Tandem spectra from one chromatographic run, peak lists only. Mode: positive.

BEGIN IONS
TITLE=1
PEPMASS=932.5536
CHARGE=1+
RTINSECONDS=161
86.0970 18
124.9999 10
184.0733 100
185.0765 4
932.5518 13
END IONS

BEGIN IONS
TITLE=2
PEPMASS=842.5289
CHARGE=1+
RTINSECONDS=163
60.0816 3
86.0970 17
125.0000 9
184.0732 100
185.0768 4
659.4871 3
842.5318 12
END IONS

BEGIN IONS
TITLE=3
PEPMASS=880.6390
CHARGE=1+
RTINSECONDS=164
86.0970 16
125.0000 9
184.0733 100
185.0767 5
822.5854 11
END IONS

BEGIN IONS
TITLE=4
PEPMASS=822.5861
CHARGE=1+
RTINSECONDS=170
60.0815 3
86.0970 18
124.9999 10
184.0733 100
185.0768 4
650.4391 3
822.5848 10
END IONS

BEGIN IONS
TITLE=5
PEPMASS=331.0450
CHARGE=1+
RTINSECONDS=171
56.9656 45
125.1075 11
164.0229 12
181.0645 10
199.0753 21
211.0687 39
225.0544 52
243.0650 48
261.0760 11
269.0442 28
272.0612 14
287.0548 89
305.0652 27
331.0444 100
END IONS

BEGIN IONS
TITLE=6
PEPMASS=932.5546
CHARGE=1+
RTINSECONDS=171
86.0970 19
125.0000 12
184.0733 100
185.0770 3
932.5534 13
END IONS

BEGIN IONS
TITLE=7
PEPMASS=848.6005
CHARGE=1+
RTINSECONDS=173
60.0816 4
86.0970 19
125.0000 10
184.0732 100
185.0768 5
848.6113 9
END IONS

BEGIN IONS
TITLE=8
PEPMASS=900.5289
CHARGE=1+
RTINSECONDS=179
86.0970 17
125.0001 10
184.0733 100
185.0764 4
900.5248 8
END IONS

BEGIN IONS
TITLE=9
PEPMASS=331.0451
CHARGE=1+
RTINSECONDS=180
56.9656 43
125.1073 10
164.0227 11
181.0640 8
199.0755 20
211.0687 38
225.0544 59
243.0652 52
261.0747 10
269.0443 27
272.0612 16
287.0550 86
305.0656 32
331.0444 100
END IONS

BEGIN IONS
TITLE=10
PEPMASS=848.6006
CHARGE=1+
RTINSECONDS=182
60.0816 3
86.0970 20
95.0164 4
124.9999 10
184.0733 100
185.0771 6
629.4738 5
END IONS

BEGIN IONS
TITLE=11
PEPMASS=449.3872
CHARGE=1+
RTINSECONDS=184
59.0612 100
95.0861 3
149.0233 6
319.2994 5
336.3259 16
368.3520 15
404.3286 8
END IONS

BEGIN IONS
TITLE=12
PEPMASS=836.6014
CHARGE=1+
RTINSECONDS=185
60.0816 4
86.0970 18
124.9999 10
184.0733 100
185.0771 4
836.6039 7
END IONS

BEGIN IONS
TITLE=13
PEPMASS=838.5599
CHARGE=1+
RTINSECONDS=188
60.0815 4
86.0970 22
124.9999 11
184.0733 100
185.0768 6
802.5342 4
820.5496 5
838.5645 4
END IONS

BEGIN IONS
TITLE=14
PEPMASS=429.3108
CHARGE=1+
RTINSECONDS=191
59.0613 6
174.1492 5
184.0739 4
331.0457 4
338.3434 5
376.3189 7
377.3223 5
390.3339 100
391.3371 59
392.3402 19
429.3116 19
END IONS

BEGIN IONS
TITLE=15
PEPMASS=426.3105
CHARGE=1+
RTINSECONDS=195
376.3197 7
390.3340 100
391.3375 22
426.3108 32
END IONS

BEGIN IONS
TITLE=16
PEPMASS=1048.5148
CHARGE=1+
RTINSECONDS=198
86.0970 23
125.0000 15
184.0733 100
185.0769 5
198.0889 4
1048.5139 22
END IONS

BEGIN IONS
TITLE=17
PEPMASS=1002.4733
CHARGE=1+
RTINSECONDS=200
86.0970 20
124.9999 12
184.0733 100
185.0771 5
1002.4725 21
END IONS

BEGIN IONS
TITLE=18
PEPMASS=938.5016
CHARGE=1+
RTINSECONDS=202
86.0970 20
125.0000 12
184.0733 100
185.0768 6
938.4985 13
END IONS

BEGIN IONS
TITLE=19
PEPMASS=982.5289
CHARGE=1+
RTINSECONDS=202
86.0970 19
125.0000 14
184.0732 100
185.0768 6
913.5315 3
914.5250 6
946.5513 4
982.5233 5
END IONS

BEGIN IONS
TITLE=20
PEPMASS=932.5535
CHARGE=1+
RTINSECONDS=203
86.0970 18
125.0000 11
184.0733 100
185.0770 5
742.4418 6
932.5518 9
END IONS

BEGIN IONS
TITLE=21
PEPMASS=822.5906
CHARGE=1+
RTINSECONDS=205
60.0815 4
86.0970 18
124.9999 11
184.0732 100
185.0769 4
804.5549 4
822.5818 8
END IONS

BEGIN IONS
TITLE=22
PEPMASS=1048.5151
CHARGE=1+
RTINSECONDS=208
86.0970 24
98.9846 3
124.9999 15
184.0732 100
185.0768 5
1048.5153 23
END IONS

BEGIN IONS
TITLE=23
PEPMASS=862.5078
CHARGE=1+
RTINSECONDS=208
60.0815 3
86.0970 19
124.9999 10
184.0732 100
185.0768 3
643.4911 3
862.5124 13
END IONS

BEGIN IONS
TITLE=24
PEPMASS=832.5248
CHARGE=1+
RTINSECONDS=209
60.0815 4
86.0970 18
125.0000 10
184.0732 100
185.0768 8
832.5306 5
END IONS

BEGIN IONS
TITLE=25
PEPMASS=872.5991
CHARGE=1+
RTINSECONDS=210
86.0970 26
124.9999 11
147.0476 3
184.0733 100
185.0769 5
689.5323 22
690.5352 7
813.5309 4
872.6001 18
END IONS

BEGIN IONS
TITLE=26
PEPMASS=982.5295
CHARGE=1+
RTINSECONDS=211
86.0970 18
125.0000 12
184.0733 100
185.0769 6
914.5280 6
946.5526 5
982.5248 7
END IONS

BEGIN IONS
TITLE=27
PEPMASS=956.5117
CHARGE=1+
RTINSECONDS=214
86.0970 21
95.0163 4
125.0000 13
147.0474 3
184.0733 100
185.0768 5
956.5123 15
END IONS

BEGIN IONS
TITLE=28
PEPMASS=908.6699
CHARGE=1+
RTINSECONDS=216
86.0970 17
89.0603 3
95.0164 4
125.0000 9
147.0474 3
184.0734 100
185.0768 5
850.6249 10
END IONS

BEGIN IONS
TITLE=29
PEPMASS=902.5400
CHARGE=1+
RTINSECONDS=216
86.0970 20
89.0603 4
95.0164 6
125.0000 11
147.0472 5
184.0733 100
185.0768 5
902.5385 9
END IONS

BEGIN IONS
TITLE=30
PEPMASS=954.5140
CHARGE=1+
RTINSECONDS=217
86.0970 21
89.0602 3
95.0164 4
125.0000 12
147.0470 3
184.0733 100
185.0772 4
954.5162 18
END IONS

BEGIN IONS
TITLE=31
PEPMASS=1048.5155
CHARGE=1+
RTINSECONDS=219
86.0970 22
98.9845 3
124.9999 14
184.0732 100
185.0767 5
1048.5151 24
END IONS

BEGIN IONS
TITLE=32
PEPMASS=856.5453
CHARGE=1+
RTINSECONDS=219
60.0815 3
86.0970 17
125.0000 10
184.0732 100
185.0769 4
780.5538 5
856.5480 8
END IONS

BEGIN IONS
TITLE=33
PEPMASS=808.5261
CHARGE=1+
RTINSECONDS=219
60.0816 4
86.0970 19
95.0163 3
125.0000 10
147.0471 4
184.0733 100
185.0769 6
808.5238 9
END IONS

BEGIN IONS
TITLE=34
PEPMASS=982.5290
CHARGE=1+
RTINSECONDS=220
86.0970 20
124.9999 12
184.0733 100
185.0770 6
914.5270 5
946.5531 5
982.5275 7
END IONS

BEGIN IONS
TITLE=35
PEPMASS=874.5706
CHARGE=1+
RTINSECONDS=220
86.0970 18
95.0164 3
124.9999 11
147.0471 3
184.0733 100
185.0767 5
END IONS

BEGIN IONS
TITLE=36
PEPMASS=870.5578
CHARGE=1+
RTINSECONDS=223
86.0970 18
124.9999 8
184.0733 100
185.0771 4
870.5670 12
END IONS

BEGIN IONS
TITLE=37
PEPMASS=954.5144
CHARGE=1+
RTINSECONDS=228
86.0970 22
89.0603 3
125.0000 12
147.0472 4
184.0733 100
185.0768 4
954.5156 19
END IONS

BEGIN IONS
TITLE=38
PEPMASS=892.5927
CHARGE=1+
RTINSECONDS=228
86.0970 20
124.9999 9
184.0733 100
185.0770 4
834.5406 16
835.5424 5
END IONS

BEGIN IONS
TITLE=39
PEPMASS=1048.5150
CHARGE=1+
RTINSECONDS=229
86.0970 22
98.9846 3
124.9999 15
184.0732 100
185.0767 5
1048.5160 23
END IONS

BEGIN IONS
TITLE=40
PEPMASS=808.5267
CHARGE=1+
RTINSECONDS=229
60.0816 4
86.0970 19
125.0000 12
184.0733 100
185.0768 12
808.5195 4
END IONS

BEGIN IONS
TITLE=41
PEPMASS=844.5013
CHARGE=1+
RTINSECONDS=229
60.0816 4
86.0970 19
125.0000 10
184.0733 100
185.0770 8
844.4954 5
END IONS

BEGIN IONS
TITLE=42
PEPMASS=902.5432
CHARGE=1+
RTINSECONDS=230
86.0969 18
125.0000 10
184.0732 100
185.0768 5
902.5427 12
END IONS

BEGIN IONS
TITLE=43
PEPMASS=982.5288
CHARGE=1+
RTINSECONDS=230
86.0970 21
125.0000 12
184.0733 100
185.0768 6
946.5485 4
982.5280 11
END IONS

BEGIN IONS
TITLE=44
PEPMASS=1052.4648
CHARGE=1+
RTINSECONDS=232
86.0970 23
98.9847 3
125.0000 15
184.0733 100
185.0770 6
1052.4686 23
END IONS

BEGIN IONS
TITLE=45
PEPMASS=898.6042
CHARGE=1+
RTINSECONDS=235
86.0970 16
125.0000 9
184.0733 100
185.0770 3
704.4855 3
840.5526 11
841.5523 4
END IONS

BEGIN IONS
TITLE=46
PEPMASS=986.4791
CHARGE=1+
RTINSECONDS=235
86.0970 18
89.0603 3
95.0166 4
125.0000 12
147.0471 4
184.0733 100
185.0770 6
918.4741 4
950.5001 4
986.4756 8
END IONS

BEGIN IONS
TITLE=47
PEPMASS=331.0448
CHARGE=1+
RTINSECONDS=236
56.9656 40
72.9602 9
164.0227 11
181.0640 12
199.0751 20
211.0690 32
225.0544 57
243.0651 49
261.0771 12
269.0443 33
272.0612 12
287.0548 85
305.0650 31
331.0445 100
END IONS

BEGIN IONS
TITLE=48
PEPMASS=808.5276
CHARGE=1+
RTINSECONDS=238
60.0816 3
86.0970 18
125.0000 10
184.0733 100
185.0769 4
772.5486 5
808.5245 9
END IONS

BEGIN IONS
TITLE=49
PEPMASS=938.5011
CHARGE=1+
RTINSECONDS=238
86.0970 19
89.0601 3
95.0163 4
125.0000 11
147.0471 4
184.0732 100
185.0768 6
938.5032 13
END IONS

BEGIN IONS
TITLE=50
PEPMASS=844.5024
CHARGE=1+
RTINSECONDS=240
60.0816 4
86.0970 20
125.0000 10
184.0733 100
185.0769 5
844.4988 8
END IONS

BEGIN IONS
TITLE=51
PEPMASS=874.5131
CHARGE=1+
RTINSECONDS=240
86.0970 20
125.0000 10
184.0732 100
185.0768 5
874.5114 8
END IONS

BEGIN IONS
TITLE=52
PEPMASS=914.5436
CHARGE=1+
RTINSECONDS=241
86.0970 19
124.9999 11
184.0733 100
185.0768 5
914.5466 9
END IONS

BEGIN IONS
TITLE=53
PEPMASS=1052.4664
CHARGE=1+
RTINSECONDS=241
86.0970 23
125.0000 13
184.0733 100
185.0770 5
1052.4662 24
END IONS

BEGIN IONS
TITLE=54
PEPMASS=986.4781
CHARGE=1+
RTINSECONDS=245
86.0970 20
125.0000 13
184.0733 100
185.0767 6
950.5007 4
END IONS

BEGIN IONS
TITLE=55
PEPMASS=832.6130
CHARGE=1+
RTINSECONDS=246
60.0816 4
86.0970 17
125.0000 9
184.0733 100
185.0766 3
756.5532 17
757.5579 5
END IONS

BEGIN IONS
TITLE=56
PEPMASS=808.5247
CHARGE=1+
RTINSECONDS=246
60.0816 4
86.0970 18
125.0000 12
184.0733 100
185.0769 15
186.0776 3
END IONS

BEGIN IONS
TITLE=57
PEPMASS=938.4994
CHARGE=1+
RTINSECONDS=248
86.0970 19
125.0000 11
184.0733 100
185.0770 6
938.5026 16
END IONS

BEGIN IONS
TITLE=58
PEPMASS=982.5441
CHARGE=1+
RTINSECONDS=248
86.0970 21
125.0000 12
184.0733 100
185.0771 3
982.5458 22
END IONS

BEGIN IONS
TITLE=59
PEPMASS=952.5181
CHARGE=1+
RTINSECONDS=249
86.0970 24
89.0604 4
95.0164 4
125.0000 13
147.0471 4
184.0733 100
185.0773 5
916.5410 3
952.5153 18
END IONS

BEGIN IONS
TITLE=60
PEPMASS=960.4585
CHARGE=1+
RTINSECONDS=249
86.0970 19
95.0164 3
125.0000 12
147.0475 3
184.0733 100
185.0768 6
960.4594 13
END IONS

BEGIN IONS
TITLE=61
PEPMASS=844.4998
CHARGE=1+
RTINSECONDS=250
60.0816 4
86.0970 18
125.0000 11
184.0733 100
185.0769 5
844.4998 7
END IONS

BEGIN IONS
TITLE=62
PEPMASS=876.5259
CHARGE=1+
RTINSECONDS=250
86.0970 20
125.0000 10
184.0733 100
185.0769 3
876.5253 12
END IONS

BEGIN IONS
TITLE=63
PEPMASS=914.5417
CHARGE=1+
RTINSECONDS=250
86.0970 20
125.0000 11
184.0734 100
185.0770 4
914.5439 13
END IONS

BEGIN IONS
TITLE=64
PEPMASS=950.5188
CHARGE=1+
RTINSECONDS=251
86.0970 21
89.0603 4
95.0165 4
125.0000 13
147.0472 4
184.0733 100
185.0768 4
198.0896 3
914.5475 4
950.5189 18
END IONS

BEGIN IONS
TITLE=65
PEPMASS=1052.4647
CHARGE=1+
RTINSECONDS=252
86.0970 22
125.0000 15
184.0734 100
185.0768 5
1052.4667 26
END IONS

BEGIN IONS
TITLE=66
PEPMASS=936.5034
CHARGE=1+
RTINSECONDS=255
86.0970 20
125.0000 12
184.0733 100
185.0769 4
936.5026 17
END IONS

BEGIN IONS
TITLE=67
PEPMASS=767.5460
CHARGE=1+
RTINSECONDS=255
60.0816 3
86.0970 17
125.0000 10
184.0732 100
767.5458 5
END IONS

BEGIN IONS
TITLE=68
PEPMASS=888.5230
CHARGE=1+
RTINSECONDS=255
86.0970 18
125.0000 11
184.0733 100
185.0769 4
888.5333 9
END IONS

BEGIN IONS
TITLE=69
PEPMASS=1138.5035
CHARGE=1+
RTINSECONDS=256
86.0970 26
98.9846 4
125.0000 17
184.0734 100
185.0774 4
198.0894 6
1102.5317 7
1138.5096 22
END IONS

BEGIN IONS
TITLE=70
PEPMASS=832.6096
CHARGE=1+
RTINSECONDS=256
86.0970 17
125.0000 9
184.0733 100
185.0770 4
756.5533 11
832.6077 4
END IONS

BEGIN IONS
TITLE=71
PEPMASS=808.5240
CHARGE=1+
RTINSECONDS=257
60.0816 4
86.0970 17
125.0000 11
184.0733 100
185.0769 8
772.5461 5
END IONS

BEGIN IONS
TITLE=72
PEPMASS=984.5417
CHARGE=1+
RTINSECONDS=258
86.0970 21
124.9999 13
184.0732 100
185.0768 6
984.5446 18
END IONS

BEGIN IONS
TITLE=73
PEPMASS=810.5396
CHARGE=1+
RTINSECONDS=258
60.0816 4
86.0970 18
124.9999 10
184.0732 100
185.0768 4
810.5381 10
END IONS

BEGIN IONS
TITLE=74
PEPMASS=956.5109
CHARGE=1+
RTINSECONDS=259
86.0970 20
95.0165 3
125.0000 14
184.0733 100
185.0771 6
956.5078 17
END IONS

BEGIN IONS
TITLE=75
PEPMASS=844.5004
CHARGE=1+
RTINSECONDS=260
60.0815 4
86.0970 19
125.0000 11
184.0733 100
185.0767 4
844.4955 6
END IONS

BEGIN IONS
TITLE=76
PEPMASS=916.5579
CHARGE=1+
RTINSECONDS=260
86.0970 19
125.0000 12
184.0732 100
185.0769 4
848.5553 7
880.5842 5
916.5527 6
END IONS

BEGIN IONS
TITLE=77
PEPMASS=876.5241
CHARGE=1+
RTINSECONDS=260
86.0970 21
124.9999 11
184.0732 100
185.0769 5
876.5228 11
END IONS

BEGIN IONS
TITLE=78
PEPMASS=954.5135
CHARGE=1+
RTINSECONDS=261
86.0970 21
124.9999 12
184.0733 100
185.0770 6
954.5118 17
END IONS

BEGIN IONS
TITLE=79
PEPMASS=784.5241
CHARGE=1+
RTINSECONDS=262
60.0816 4
86.0970 19
124.9999 11
184.0733 100
185.0768 9
784.5260 8
END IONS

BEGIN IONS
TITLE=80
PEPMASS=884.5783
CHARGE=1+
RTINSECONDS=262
86.0970 18
124.9999 9
184.0733 100
185.0768 4
884.5713 11
END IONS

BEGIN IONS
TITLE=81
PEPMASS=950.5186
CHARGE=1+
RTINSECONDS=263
86.0970 22
125.0000 13
184.0733 100
185.0770 5
950.5164 15
END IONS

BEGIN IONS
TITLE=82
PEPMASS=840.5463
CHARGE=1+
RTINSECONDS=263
60.0815 3
86.0970 21
124.9999 11
184.0732 100
185.0767 3
657.5018 3
840.5538 13
END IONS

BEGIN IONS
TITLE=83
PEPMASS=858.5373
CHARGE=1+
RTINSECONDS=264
60.0816 3
86.0970 21
125.0000 11
184.0733 100
185.0771 4
782.5676 6
858.5350 7
END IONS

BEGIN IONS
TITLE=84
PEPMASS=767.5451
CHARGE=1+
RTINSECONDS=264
60.0815 3
86.0970 16
124.9999 11
184.0733 100
767.5521 5
END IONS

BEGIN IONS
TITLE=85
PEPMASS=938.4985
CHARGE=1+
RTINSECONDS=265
86.0970 20
125.0000 11
184.0733 100
185.0770 5
683.5218 6
902.5656 6
938.5074 13
END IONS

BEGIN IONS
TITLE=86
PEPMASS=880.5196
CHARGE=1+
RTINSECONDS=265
86.0970 23
125.0000 10
184.0733 100
185.0769 7
661.4781 6
END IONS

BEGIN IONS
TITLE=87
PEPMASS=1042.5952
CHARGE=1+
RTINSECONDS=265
86.0970 20
125.0000 15
184.0733 100
185.0768 6
983.5510 5
984.5447 24
985.5444 8
END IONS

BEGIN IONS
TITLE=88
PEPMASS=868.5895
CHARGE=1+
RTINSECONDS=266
86.0970 16
125.0000 9
184.0733 100
185.0771 4
810.5402 17
811.5427 6
END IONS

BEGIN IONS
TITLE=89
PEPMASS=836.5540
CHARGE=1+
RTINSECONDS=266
60.0816 4
86.0970 21
125.0000 10
184.0733 100
185.0769 4
836.5537 10
END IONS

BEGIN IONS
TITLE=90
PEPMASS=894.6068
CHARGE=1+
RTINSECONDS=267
86.0970 18
125.0000 10
184.0733 100
185.0770 5
836.5545 14
837.5582 4
END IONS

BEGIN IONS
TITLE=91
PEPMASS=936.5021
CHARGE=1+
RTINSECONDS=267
86.0970 19
125.0000 11
184.0733 100
185.0767 4
936.5018 15
END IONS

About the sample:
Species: Homo sapiens
Sample: extract: chloroform/methanol (2:1); material: plasma
Data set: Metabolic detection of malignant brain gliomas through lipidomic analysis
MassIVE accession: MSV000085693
